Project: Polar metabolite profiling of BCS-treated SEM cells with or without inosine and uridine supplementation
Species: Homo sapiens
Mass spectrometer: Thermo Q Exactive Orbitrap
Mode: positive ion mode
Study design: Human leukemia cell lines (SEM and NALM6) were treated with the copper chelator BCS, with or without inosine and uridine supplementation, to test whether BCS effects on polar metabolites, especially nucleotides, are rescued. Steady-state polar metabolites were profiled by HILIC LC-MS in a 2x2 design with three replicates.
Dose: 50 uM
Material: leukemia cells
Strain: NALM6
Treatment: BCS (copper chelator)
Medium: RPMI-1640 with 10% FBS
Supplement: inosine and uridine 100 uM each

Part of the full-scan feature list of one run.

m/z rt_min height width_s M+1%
191.019 10.21 2.1e5 21 -
367.098 10.21 1.5e5 71 -
381.103 10.21 1.2e5 64 -
155.010 10.21 1.0e5 33 -
422.035 10.22 8.3e5 22 -
165.051 10.22 1.4e5 29 -
345.081 10.22 1.2e5 58 -
241.067 10.22 8.6e4 16 -
106.086 10.22 7.9e4 7 -
152.057 10.24 2.0e5 19 -
200.040 10.24 1.6e5 23 -
81.998 10.24 9.4e4 14 -
344.227 10.24 9.0e4 13 -
280.101 10.24 6.7e4 7 -
572.000 10.26 6.7e5 19 -
463.097 10.26 2.9e5 14 -
589.010 10.26 1.6e5 19 -
231.050 10.26 1.3e5 29 -
564.920 10.26 9.3e4 9 -
147.029 10.26 8.7e4 23 -
812.613 10.26 7.6e4 23 -
681.481 10.26 7.5e4 15 -
627.948 10.28 3.5e5 23 27
176.038 10.28 3.1e5 16 -
274.014 10.28 1.0e5 14 -
163.112 10.28 1.0e5 7 -
178.950 10.28 8.8e4 14 -
364.065 10.30 8.9e5 15 -
572.996 10.30 4.3e5 19 -
398.073 10.30 1.3e5 29 -
567.969 10.30 1.0e5 21 -
129.102 10.30 8.9e4 100 -
508.034 10.30 7.4e4 8 -
551.953 10.32 1.5e5 23 -
399.105 10.32 1.0e5 10 -
420.319 10.32 9.3e4 202 -
870.306 10.32 9.0e4 16 -
545.959 10.32 7.1e4 8 -
114.066 10.32 6.3e4 6 -
381.082 10.34 6.5e5 23 -
348.070 10.34 6.2e5 27 16
366.085 10.34 2.0e5 36 -
546.999 10.34 1.8e5 17 -
195.977 10.34 1.1e5 16 -
292.066 10.34 1.0e5 31 -
328.087 10.36 2.4e5 23 -
759.974 10.36 1.8e5 28 40
532.974 10.36 1.1e5 14 -
124.039 10.36 8.3e4 35 -
319.113 10.38 3.5e5 21 -
354.336 10.38 2.4e5 40 -
280.066 10.38 1.8e5 20 -
207.061 10.38 1.4e5 37 -
184.067 10.38 1.3e5 23 -
404.060 10.38 9.7e4 26 -
892.289 10.38 7.5e4 10 -
159.040 10.40 2.8e5 14 -
310.076 10.40 1.3e5 63 -
116.034 10.40 1.2e5 16 -
97.029 10.40 1.0e5 12 -
169.086 10.40 7.3e4 15 -
811.602 10.40 6.9e4 22 -
335.072 10.40 6.9e4 8 -
269.211 10.40 6.2e4 9 -
199.033 10.42 5.4e5 14 -
333.057 10.42 1.5e5 12 -
207.005 10.44 1.5e5 14 -
72.044 10.44 9.3e4 57 -
216.196 10.44 7.8e4 13 -
506.257 10.44 6.9e4 10 -
322.076 10.46 1.1e6 5 -
296.097 10.46 1.0e6 5 -
260.076 10.46 9.6e5 5 -
289.055 10.46 7.6e5 5 -
505.070 10.46 7.5e5 5 -
213.087 10.46 7.4e5 7 -
149.064 10.46 7.3e5 5 -
214.091 10.46 6.5e5 193 -
206.066 10.46 4.7e5 5 -
185.092 10.46 4.5e5 5 -
195.077 10.46 4.5e5 5 -
214.071 10.46 3.9e5 5 -
242.066 10.46 3.8e5 5 -
167.082 10.46 3.4e5 86 -
243.026 10.46 3.0e5 10 -
426.068 10.46 1.8e5 37 -
184.141 10.46 1.1e5 8 -
280.100 10.46 1.1e5 13 -
130.123 10.46 9.3e4 73 -
172.116 10.46 8.9e4 60 -
142.050 10.46 8.8e4 9 -
392.118 10.46 8.7e4 14 -
163.071 10.46 7.8e4 8 -
81.045 10.46 7.7e4 182 -
204.050 10.46 7.3e4 12 -
202.035 10.48 2.6e5 16 -
127.039 10.48 2.6e5 16 -
247.056 10.48 2.1e5 15 -
391.044 10.50 4.4e5 16 -
283.018 10.50 2.7e5 16 -
